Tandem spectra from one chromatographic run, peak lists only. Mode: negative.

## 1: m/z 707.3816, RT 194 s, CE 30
{191.0558   1000 / 353.0879   483 / 173.0452   219 / 179.0347   162 / 135.0446   27 / 353.2046   25 / 191.1520   20}

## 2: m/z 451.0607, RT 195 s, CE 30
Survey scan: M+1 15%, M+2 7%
{191.0561   1000 / 173.0459   81}

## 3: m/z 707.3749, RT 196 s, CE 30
{191.0558   1000 / 353.0878   480 / 173.0451   239 / 179.0345   161 / 135.0447   27 / 191.1517   20 / 353.1988   20}

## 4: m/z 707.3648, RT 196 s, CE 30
{191.0558   1000 / 353.0880   473 / 173.0451   233 / 179.0349   156 / 353.2034   26 / 135.0448   24 / 191.1518   22}

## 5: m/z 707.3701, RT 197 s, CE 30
{191.0558   1000 / 353.0880   472 / 173.0452   228 / 179.0347   165 / 191.1399   24 / 135.0448   22 / 191.1490   22}

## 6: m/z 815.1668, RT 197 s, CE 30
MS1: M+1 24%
{417.0798   1000 / 461.0675   97 / 375.0698   71}

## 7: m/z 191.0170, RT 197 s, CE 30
{109.0293   1000 / 127.0381   917}

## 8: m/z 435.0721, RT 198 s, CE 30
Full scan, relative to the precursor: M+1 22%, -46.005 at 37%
{191.0558   1000 / 173.0450   114 / 179.0371   70}

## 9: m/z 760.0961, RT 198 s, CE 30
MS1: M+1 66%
{407.0049   1000 / 598.0651   898 / 408.0131   833 / 760.0923   552 / 553.0690   385 / 364.0280   325}

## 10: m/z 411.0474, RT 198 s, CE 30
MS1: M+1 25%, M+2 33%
{191.0552   1000 / 375.0706   922 / 179.0339   688 / 201.0169   472 / 135.0444   379 / 173.0459   299}

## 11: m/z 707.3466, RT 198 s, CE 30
{191.0558   1000 / 353.0880   515 / 173.0455   241 / 179.0346   167 / 191.1395   26 / 135.0455   22}

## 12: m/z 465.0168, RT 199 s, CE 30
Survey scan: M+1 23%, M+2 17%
{191.0555   1000 / 192.9962   673 / 179.0353   122}

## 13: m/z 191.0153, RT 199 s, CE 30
{108.0209   1000}

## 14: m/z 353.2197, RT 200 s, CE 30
{191.0559   1000 / 135.0447   144 / 173.0454   108 / 179.0349   45 / 127.0396   34 / 111.0448   24 / 191.1498   23 / 161.0244   21}

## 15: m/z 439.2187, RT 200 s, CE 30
{173.0453   1000 / 191.0561   261 / 179.0347   219 / 135.0446   171 / 233.0668   168 / 161.0238   68 / 155.0338   41 / 137.0244   35 / 173.1292   33}

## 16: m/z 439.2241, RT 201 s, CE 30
{173.0452   1000 / 191.0561   288 / 179.0347   264 / 135.0450   204 / 233.0666   176 / 161.0244   65 / 155.0344   56 / 137.0237   37 / 173.1209   32 / 134.0367   23}

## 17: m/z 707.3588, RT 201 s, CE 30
{191.0561   1000 / 353.0876   473 / 173.0458   208 / 179.0344   180 / 135.0443   26}

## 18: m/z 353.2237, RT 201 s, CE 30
{191.0561   1000 / 135.0446   147 / 173.0450   81 / 179.0348   49 / 127.0396   36 / 191.1403   25 / 191.1469   24 / 161.0235   21}

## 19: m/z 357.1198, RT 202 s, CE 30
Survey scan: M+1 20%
{123.0460   1000 / 153.0548   563}

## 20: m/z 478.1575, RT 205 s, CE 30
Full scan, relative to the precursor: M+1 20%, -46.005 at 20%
{138.0549   1000 / 149.2314   104 / 283.5001   66}

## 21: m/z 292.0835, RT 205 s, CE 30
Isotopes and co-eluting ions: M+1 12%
{147.0437   1000}

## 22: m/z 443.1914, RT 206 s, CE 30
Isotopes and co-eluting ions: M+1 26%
{443.1953   1000 / 161.0265   660 / 201.0126   437}

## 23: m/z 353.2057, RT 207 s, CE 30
{191.0559   1000 / 135.0450   148 / 173.0447   71 / 179.0346   49 / 127.0397   36}

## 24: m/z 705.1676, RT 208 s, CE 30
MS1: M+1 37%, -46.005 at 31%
{339.0511   1000 / 513.1074   941}

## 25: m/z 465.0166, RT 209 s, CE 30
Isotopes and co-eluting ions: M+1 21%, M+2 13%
{191.0557   1000 / 192.9951   496 / 385.0607   53}

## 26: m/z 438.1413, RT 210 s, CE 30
{161.0240   1000 / 179.0369   169 / 135.0424   130 / 133.0288   122}

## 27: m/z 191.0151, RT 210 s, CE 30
{108.0217   1000}

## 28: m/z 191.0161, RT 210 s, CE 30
{109.0294   1000}

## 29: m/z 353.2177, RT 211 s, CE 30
{191.0559   1000 / 127.0397   32 / 173.0448   21}

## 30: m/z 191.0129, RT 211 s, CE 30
{127.0398   1000}

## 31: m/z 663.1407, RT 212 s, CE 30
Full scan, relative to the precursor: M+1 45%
{305.0695   1000 / 135.9537   57 / 225.1119   50 / 387.1927   45 / 496.6908   24}

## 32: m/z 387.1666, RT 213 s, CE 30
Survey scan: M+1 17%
{163.1122   1000}

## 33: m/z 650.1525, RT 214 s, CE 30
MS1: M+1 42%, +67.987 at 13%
{274.0721   1000 / 246.0774   710 / 292.0830   701 / 230.0829   249}

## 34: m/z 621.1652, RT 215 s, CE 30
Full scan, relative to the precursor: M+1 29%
{263.0961   1000}

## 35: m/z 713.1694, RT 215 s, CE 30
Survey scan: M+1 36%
{191.0560   1000 / 353.0892   566 / 192.0593   179 / 193.0596   151 / 354.0963   130 / 269.0857   123 / 355.0910   99 / 375.0688   99 / 335.0771   73 / 179.0365   72 / 173.0449   65 / 315.0530   59}

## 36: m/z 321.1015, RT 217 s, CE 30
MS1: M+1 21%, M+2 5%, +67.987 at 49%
{241.1449   1000}

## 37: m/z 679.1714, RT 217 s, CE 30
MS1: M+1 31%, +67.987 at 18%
{321.1019   1000 / 241.1443   65 / 319.0835   36}

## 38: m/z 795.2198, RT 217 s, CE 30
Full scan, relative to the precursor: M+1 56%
{263.0960   1000 / 531.1147   569 / 339.0515   512 / 795.2250   86 / 313.0736   52}

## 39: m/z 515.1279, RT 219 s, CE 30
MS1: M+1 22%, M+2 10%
{161.0239   1000 / 173.0449   334 / 191.0556   277 / 179.0346   191 / 471.1523   156 / 281.0462   142 / 135.0443   125 / 297.0789   119 / 341.0678   117 / 187.0391   77 / 429.1351   66 / 109.0300   58}

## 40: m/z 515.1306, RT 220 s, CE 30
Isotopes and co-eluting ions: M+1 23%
{161.0244   1000 / 179.0340   274 / 191.0559   205 / 173.0455   197 / 471.1489   165 / 341.0660   102 / 135.0450   88 / 297.0777   86 / 133.0282   81 / 515.1244   70 / 281.0461   67 / 353.0886   53 / 155.0352   51 / 255.0660   43 / 323.0585   33}

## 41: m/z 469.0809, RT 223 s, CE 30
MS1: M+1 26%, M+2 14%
{193.0504   1000 / 178.0272   607 / 134.0363   516 / 173.0443   342 / 133.0490   186 / 149.0608   181 / 275.0201   82 / 161.0246   61}

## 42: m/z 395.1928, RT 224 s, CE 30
{173.0450   1000 / 101.0241   63}

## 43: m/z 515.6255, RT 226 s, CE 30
{173.0452   1000 / 179.0346   888 / 191.0560   588 / 180.0379   385 / 174.0484   328 / 192.0592   257 / 135.0448   245 / 354.0925   220 / 161.0242   203 / 353.0881   141 / 155.0345   121 / 136.0483   115 / 336.0806   76 / 335.0770   73 / 162.0278   70 / 137.0235   41 / 179.1119   25 / 173.1206   24}

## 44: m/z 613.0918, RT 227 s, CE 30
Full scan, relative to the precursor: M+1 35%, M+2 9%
{353.0886   1000 / 515.1217   432 / 179.0345   317 / 191.0561   247 / 173.0456   167 / 335.0737   70 / 516.1165   64 / 135.0443   64 / 161.0233   43 / 421.8912   24}

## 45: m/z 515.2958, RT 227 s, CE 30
{179.0348   1000 / 191.0559   903 / 173.0452   793 / 135.0447   309 / 353.0883   246 / 161.0240   146 / 335.0771   83 / 155.0348   72 / 137.0240   33}

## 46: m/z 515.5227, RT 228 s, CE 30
{191.0560   1000 / 179.0347   874 / 173.0453   592 / 135.0446   334 / 353.0879   194 / 161.0241   123 / 180.0381   96 / 155.0341   89 / 192.0590   84 / 174.0487   51 / 335.0767   43 / 354.0906   42 / 191.1367   29 / 136.0481   22}

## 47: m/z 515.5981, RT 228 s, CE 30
{191.0558   1000 / 179.0346   875 / 173.0454   575 / 180.0381   325 / 135.0447   264 / 192.0594   229 / 353.0881   163 / 354.0918   155 / 174.0486   143 / 161.0240   105 / 155.0351   69 / 136.0485   61 / 336.0811   53 / 335.0775   46 / 162.0277   36 / 191.1368   31 / 137.0244   25 / 191.1484   23}

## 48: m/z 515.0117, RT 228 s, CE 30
{191.0559   1000 / 179.0347   916 / 173.0453   551 / 135.0447   262 / 353.0881   227 / 161.0241   106 / 335.0777   58 / 155.0344   57 / 137.0240   23}

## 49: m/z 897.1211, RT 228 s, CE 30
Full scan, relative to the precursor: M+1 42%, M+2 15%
{380.9927   1000 / 301.0356   842 / 515.1193   283 / 516.1255   59 / 353.0889   45 / 381.1233   44 / 301.1341   27}

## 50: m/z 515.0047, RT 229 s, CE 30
{191.0560   1000 / 179.0347   863 / 173.0452   477 / 135.0447   239 / 353.0879   217 / 161.0240   96 / 335.0776   50 / 155.0346   48 / 137.0240   21}

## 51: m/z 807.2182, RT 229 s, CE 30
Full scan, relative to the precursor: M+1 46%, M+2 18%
{291.0909   1000 / 515.1206   171 / 353.0884   57 / 291.1897   47 / 516.1207   37}

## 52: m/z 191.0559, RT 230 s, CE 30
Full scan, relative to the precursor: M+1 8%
{191.0562   1000}

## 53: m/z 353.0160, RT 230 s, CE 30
{191.0561   1000 / 135.0448   787 / 179.0347   362 / 173.0448   67 / 134.0370   64 / 191.1403   36 / 127.0395   33 / 161.0231   33 / 133.0281   29 / 135.0180   24}

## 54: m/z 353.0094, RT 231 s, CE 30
{191.0560   1000 / 135.0448   749 / 179.0346   380 / 134.0370   111 / 173.0453   65 / 127.0395   34 / 161.0225   34 / 133.0283   33 / 111.0448   31 / 107.0507   28 / 191.1324   23}

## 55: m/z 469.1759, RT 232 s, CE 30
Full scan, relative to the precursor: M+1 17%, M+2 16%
{469.1757   1000 / 259.0140   151 / 161.0239   136 / 241.0011   62 / 256.9961   48 / 198.9932   37}

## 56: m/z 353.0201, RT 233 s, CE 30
{191.0561   1000 / 135.0450   755 / 179.0352   327 / 173.0456   117 / 134.0367   72 / 191.1392   35 / 137.0241   33 / 107.0502   29 / 161.0252   29 / 133.0267   24}

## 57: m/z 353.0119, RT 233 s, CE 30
{191.0562   1000 / 135.0450   742 / 179.0348   342 / 173.0455   120 / 127.0399   120 / 134.0371   113 / 111.0447   60 / 161.0231   55}

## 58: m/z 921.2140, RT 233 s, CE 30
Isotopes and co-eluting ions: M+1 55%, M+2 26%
{405.0867   1000 / 515.1212   51 / 405.2234   33 / 405.2000   30}

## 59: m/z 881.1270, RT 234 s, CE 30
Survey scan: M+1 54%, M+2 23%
{364.9980   1000 / 285.0408   299 / 515.1208   127 / 601.1262   49 / 365.1107   43}

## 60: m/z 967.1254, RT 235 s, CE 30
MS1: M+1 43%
{364.9975   1000 / 285.0403   251 / 515.1193   72 / 451.0724   67 / 405.0883   66 / 451.1636   60 / 284.9513   38 / 365.1246   35 / 395.1032   22 / 516.1224   20}

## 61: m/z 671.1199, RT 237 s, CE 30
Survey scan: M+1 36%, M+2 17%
{273.0338   1000 / 191.0553   483 / 335.0333   453 / 173.0441   401 / 509.0850   399 / 353.0881   371 / 247.0556   309 / 291.0455   292 / 317.0225   222 / 405.0883   138 / 671.1227   134 / 216.0128   108 / 260.0016   104 / 335.0791   94 / 515.1199   94 / 161.0249   74}

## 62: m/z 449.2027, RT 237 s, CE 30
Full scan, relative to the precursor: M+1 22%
{269.1400   1000 / 209.1190   946 / 207.1377   280 / 286.0404   249 / 287.1535   241 / 191.0572   236 / 225.1513   193 / 285.0391   179 / 284.0302   169}

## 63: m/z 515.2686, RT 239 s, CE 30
{179.0348   1000 / 191.0560   946 / 173.0453   782 / 353.0883   309 / 135.0448   247 / 161.0236   55 / 155.0347   45 / 335.0774   33 / 191.1398   27 / 137.0240   26}

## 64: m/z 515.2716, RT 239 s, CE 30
{179.0348   1000 / 191.0560   960 / 173.0453   813 / 353.0882   333 / 135.0447   265 / 161.0245   67 / 155.0343   52 / 173.1261   36 / 335.0782   31 / 137.0241   25 / 191.1393   24 / 191.1489   22}

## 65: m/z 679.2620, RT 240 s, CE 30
{679.2610   1000 / 161.0239   753 / 353.0883   499 / 179.0343   406 / 516.1224   379 / 517.1255   368 / 515.1224   248 / 355.0965   240 / 191.0569   217 / 354.0883   207 / 517.2288   186 / 635.2659   165 / 173.0439   150 / 133.0297   94}

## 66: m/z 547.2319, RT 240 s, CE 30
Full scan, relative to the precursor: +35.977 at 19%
{161.0246   1000 / 191.0565   272 / 149.0466   248 / 135.0446   182 / 179.0348   163 / 133.0290   128 / 233.0683   110 / 187.1129   98 / 113.0220   86 / 281.0675   61}

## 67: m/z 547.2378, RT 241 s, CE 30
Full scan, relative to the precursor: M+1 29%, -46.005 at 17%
{161.0243   1000 / 149.0458   289 / 191.0552   205 / 135.0455   189 / 179.0352   147 / 131.0344   134 / 161.0445   96 / 189.0951   96 / 113.0246   87 / 297.1199   77 / 187.1139   76 / 133.0299   64 / 173.0481   60 / 309.9053   30}

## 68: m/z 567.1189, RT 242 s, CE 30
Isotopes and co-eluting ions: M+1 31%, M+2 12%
{405.0869   1000 / 161.0247   225 / 487.1613   179 / 241.0030   163 / 179.0340   62 / 323.0751   53 / 405.2094   34 / 474.0137   29 / 243.1223   26}

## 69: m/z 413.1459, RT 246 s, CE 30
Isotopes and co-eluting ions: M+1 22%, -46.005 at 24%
{413.1148   1000}

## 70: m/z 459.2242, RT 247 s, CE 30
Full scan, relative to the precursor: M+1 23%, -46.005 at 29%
{161.0249   1000 / 135.0443   919 / 179.0383   535}

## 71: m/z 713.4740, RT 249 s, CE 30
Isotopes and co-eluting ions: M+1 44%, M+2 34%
{713.4753   1000 / 677.4991   104}

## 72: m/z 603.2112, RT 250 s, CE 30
{361.1871   1000 / 173.0453   934 / 441.1459   360 / 423.1335   219 / 187.1342   205 / 441.1772   158 / 191.0553   127 / 223.1325   102 / 585.1675   68 / 179.0347   66 / 267.1237   62 / 267.0914   54 / 523.2216   51 / 557.1730   49 / 155.0339   38 / 161.0239   27 / 361.2780   24 / 361.3248   23}

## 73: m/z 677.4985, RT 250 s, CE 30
{677.4987   1000 / 353.0871   96 / 451.3308   96 / 515.1183   59 / 161.0237   37 / 135.0440   30 / 225.1602   29}

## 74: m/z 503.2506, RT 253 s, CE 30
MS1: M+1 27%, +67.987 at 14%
{161.0256   1000}

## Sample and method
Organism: Ipomoea batatas
Mass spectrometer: Shimadzu LCMS-9030
Sample: extract: 80% methanol; method: reversed-phase C18, negative mode, Shimadzu LCMS-9030 qTOF; material: leaves; strain: Jane; sample source: leaves Biological Replication
Project: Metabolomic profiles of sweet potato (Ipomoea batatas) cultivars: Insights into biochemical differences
